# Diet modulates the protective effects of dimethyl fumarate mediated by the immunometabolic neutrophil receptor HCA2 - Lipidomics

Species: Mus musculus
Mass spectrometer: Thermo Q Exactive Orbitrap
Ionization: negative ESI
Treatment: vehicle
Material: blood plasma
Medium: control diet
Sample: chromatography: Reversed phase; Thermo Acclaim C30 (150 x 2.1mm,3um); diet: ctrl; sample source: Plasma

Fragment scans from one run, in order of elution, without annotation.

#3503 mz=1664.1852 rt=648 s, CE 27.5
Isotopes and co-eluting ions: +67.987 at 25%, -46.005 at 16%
141.6107:1 149.8787:1 168.0435:3 189.9276:1 197.8343:1 205.1958:2 224.0705:3 259.2432:6 283.2645:47 284.2678:9 303.2333:100 304.2367:24 336.7418:2 396.4760:2 508.3378:10 509.3450:5 520.5823:2 586.8548:2 794.5712:25 795.5743:20 803.4020:2

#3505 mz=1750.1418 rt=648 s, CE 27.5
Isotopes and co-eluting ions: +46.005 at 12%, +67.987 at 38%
122.6601:36 131.0798:38 188.8649:53 205.8438:51 252.7706:53 582.0757:79 749.8007:69 758.5851:73 1079.0902:79 1549.2734:83 1691.3025:100

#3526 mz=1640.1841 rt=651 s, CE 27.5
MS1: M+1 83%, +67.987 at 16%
131.6099:3 143.1616:4 168.0439:6 172.7720:4 224.0694:5 227.0872:5 231.6819:3 250.8024:5 255.2331:6 259.2431:7 279.2335:34 281.2491:82 281.2791:9 283.2648:51 295.8857:4 303.2331:100 307.2638:23 313.3977:4 326.7827:4 487.2687:5 508.3430:8 770.5751:41 794.5693:35 798.5861:6 1242.8226:7

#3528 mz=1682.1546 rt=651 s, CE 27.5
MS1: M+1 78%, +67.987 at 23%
147.5021:53 148.1452:45 185.6086:54 213.1475:51 246.6999:53 385.0313:79 413.4711:69 461.2588:66 794.5725:79 1027.8389:87 1545.5889:100

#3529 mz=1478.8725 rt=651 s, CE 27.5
158.0466:24 306.0821:100 314.3701:19 682.4388:21 906.6993:17 1452.7999:18 1478.8915:74

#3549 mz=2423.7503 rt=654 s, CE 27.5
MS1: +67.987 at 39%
182.9772:8 250.6874:8 255.2328:22 268.5003:8 281.2491:58 283.2651:32 303.2338:100 304.2375:14 326.2548:10 391.4637:10 744.5623:22 794.5757:57 984.9092:13 1631.4506:16 2165.7678:13

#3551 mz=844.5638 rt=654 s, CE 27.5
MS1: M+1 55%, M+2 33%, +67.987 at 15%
91.9730:10 91.9789:10 168.0439:7 183.0052:4 207.1976:4 279.2323:9 281.2506:9 283.2636:43 303.2328:100 307.2642:6 508.3414:5 622.7073:5 749.3547:5 794.5784:9

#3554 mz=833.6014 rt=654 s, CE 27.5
91.9755:100 279.2331:18 280.2361:17 281.2462:30 282.2522:24 283.2453:44 284.2473:38 303.2724:12 307.2636:11 308.2671:32 316.8398:12 327.2320:59 328.2369:56 385.1868:10 444.5194:10 523.3207:14

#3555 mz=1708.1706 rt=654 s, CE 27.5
117.4226:43 129.0569:37 191.6061:52 193.8553:50 227.3976:49 231.1815:49 303.2335:70 461.6635:75 1374.4407:100 1492.8417:91 1656.3733:84

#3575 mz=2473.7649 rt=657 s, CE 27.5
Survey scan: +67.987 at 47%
193.5021:2 259.2433:7 282.6908:3 283.2646:43 303.2329:100 304.2365:7 468.3618:3 474.9500:3 508.3402:10 605.7469:3 794.5721:46 795.5752:7 1163.5355:4 2362.7539:4

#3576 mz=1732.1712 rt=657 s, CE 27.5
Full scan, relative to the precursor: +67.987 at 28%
121.8256:11 145.7748:11 147.7782:12 148.1797:13 181.3142:13 212.3790:13 227.0734:14 229.2729:14 230.1035:15 252.5998:15 283.2656:33 303.2329:100 406.4755:20 671.9684:21 686.1448:20 794.5683:73 917.1383:25

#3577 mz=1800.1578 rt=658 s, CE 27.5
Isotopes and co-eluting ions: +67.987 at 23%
138.4492:44 144.5951:40 159.1128:51 399.9394:65 488.8956:74 521.9939:82 589.3046:76 751.0132:76 967.7874:96 1518.4398:85 1634.5792:100

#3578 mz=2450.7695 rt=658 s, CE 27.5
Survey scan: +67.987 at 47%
172.0825:12 218.8715:14 220.7461:14 264.4584:15 279.2322:28 281.2483:25 283.2647:38 303.2332:100 351.1477:17 375.0233:19 380.4286:17 694.7145:20 794.5750:34 1149.5758:26 1554.4226:23

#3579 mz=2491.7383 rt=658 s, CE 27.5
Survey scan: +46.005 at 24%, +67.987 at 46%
237.6516:74 287.4830:88 303.2324:100

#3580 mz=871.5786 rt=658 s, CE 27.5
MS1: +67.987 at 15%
61.9883:100 66.0798:8 91.9187:8 91.9724:23 91.9784:15 111.0310:9 303.2349:14

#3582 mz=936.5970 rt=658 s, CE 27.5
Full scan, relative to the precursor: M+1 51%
91.9722:39 91.9783:55 127.0025:100 130.0679:22 186.9634:19 260.2744:18 416.2860:19 576.6095:21 630.7905:20 705.7346:19

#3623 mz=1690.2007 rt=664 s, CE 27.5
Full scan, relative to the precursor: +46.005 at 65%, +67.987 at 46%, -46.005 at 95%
126.5290:24 152.0532:29 157.9943:29 188.5050:31 193.4424:34 283.2656:84 303.2332:100 329.2511:45 397.9746:42 794.5659:65

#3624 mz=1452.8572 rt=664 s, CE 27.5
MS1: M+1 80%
135.0182:28 306.0840:100 382.8096:31 402.2233:26 1303.8628:35 1452.8547:84

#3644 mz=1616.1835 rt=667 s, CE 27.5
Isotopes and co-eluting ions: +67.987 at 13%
168.0439:2 224.0696:2 279.2333:100 283.2645:35 490.3289:1 508.3412:6 770.5717:36

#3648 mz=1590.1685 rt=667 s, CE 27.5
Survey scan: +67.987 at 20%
114.2619:8 115.3279:9 121.8420:8 142.6933:10 217.4040:11 255.2341:18 256.6955:12 279.2336:100 281.2486:80 282.2543:21 283.2639:39 425.8713:15 758.4406:17 770.5727:16 878.4243:22 1338.2156:18

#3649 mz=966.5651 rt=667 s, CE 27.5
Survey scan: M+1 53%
77.0707:7 80.0666:7 91.9724:20 91.9787:19 112.9872:100 140.0047:8 251.9006:7 651.6553:8

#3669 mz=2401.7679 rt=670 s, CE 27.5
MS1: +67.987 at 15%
168.0439:2 224.0696:2 279.2332:100 280.2366:7 283.2645:33 284.2682:2 490.3310:1 508.3411:7 509.3437:1 770.5717:45 771.5773:9

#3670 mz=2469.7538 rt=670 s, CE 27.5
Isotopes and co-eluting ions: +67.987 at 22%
211.3584:8 221.5913:10 238.7945:8 279.2333:100 283.2635:27 334.7016:9 354.8316:9 478.6085:11 770.5750:58

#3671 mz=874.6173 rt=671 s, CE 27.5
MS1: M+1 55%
62.9294:2 89.0251:100 91.9744:10 272.7359:2 279.2332:17 283.2664:6 626.5399:3 737.1724:2 867.7842:2

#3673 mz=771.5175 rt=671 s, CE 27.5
78.9593:1 91.9729:4 91.9795:2 168.0444:4 224.0700:3 279.2330:100 280.2364:70 283.2643:35 284.2677:25 508.3400:2 509.3403:3

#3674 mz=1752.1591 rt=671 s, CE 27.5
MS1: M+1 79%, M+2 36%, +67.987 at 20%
132.0445:61 134.1825:69 143.5733:74 173.0579:83 211.3701:87 308.1040:100

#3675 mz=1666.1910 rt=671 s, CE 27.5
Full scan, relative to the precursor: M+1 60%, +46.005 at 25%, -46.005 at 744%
125.1712:28 127.3984:25 138.1274:26 142.6665:27 161.9492:29 208.4531:35 279.2332:99 283.2655:55 329.2507:100 543.1708:43 546.3347:42 574.4389:46

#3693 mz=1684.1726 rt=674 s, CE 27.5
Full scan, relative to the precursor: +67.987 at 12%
119.1871:6 124.8291:7 132.0375:6 141.7465:8 179.5107:8 206.4240:9 241.7270:8 274.7642:9 279.2333:100 280.2363:14 283.2646:31 343.2267:11 770.5728:31

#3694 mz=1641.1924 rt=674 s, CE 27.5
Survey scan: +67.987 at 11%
137.5503:3 140.3587:3 146.7081:4 158.8941:3 161.9835:5 182.2112:3 191.5059:4 196.9574:4 213.6737:4 279.2329:100 280.2363:19 283.2648:29 284.2666:10 303.2321:31 304.2356:11 309.2803:12 508.3399:6 770.5697:15 795.5853:8 796.5887:18

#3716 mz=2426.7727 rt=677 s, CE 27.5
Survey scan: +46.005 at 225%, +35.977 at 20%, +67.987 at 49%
169.7981:13 193.3199:14 279.2332:100 283.2647:40 300.7845:14 303.2320:40 384.5779:18 479.3041:20 770.5717:31 824.0920:21 909.8407:18 1587.0730:21

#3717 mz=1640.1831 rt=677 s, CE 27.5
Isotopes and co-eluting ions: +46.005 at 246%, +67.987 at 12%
155.7567:10 241.0690:10 246.1861:10 279.2325:100 283.2654:87 285.3397:10 286.7080:11 288.4269:12 303.2327:74 438.0680:14 508.3383:17 673.1761:13 770.5731:53 793.6256:19 794.5731:26 934.4844:14 1246.3726:15

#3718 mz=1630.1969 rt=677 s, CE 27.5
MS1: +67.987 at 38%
279.2329:100 283.2653:26 343.3434:14 373.5404:15 526.3142:18 553.0500:15 770.5733:41 1190.2886:22

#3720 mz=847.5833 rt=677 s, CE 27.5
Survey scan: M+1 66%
61.9883:100 62.9285:9 91.9764:41 279.2343:14 280.2362:9 512.9249:8 633.3678:9

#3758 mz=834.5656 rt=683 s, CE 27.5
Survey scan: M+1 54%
91.9735:11 120.0185:3 140.0132:4 196.0396:4 229.1972:4 259.2438:5 262.9147:3 279.2336:12 280.2366:24 281.2393:18 282.2418:6 283.2421:28 283.2697:36 284.2679:5 285.2699:7 303.2329:100 310.0666:3 327.2334:58 405.2768:4 480.3091:8 506.3203:4 524.3350:12 766.5490:4 774.5969:5 834.5577:6

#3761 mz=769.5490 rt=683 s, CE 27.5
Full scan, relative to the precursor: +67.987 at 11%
91.9735:85 91.9786:49 98.0758:25 98.0842:27 176.1969:28 197.1807:31 201.1718:28 235.2237:27 283.2640:35 303.2351:57 304.2368:100 305.2408:65 606.2722:33

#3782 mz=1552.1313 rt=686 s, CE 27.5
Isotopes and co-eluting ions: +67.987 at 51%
155.3740:5 283.2653:45 303.2334:100 303.2668:8 415.5352:7 529.3627:8 537.7114:10 694.6086:8 766.5453:22

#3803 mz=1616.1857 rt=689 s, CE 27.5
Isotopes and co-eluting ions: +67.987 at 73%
120.3624:2 122.7006:2 138.3765:2 204.5010:2 272.1530:3 279.2332:100 280.2364:18 283.2649:32 284.2672:5 329.8008:3 490.0129:3 508.3389:7 617.6720:4 770.5737:18 771.5776:14 950.9031:4 961.5157:4 1152.5605:4

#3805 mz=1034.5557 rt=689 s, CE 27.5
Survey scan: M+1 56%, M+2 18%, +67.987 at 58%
91.9731:11 91.9793:6 112.9871:100 115.0079:3 148.1425:3 180.9743:9 488.5674:3

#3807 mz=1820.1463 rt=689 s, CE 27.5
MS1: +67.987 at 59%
136.6866:51 148.8073:61 179.3989:69 310.2018:89 329.9978:100 348.4503:95 497.6938:88

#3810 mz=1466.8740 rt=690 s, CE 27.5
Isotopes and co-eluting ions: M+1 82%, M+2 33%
116.3365:23 158.0471:25 306.0825:99 1466.8617:100
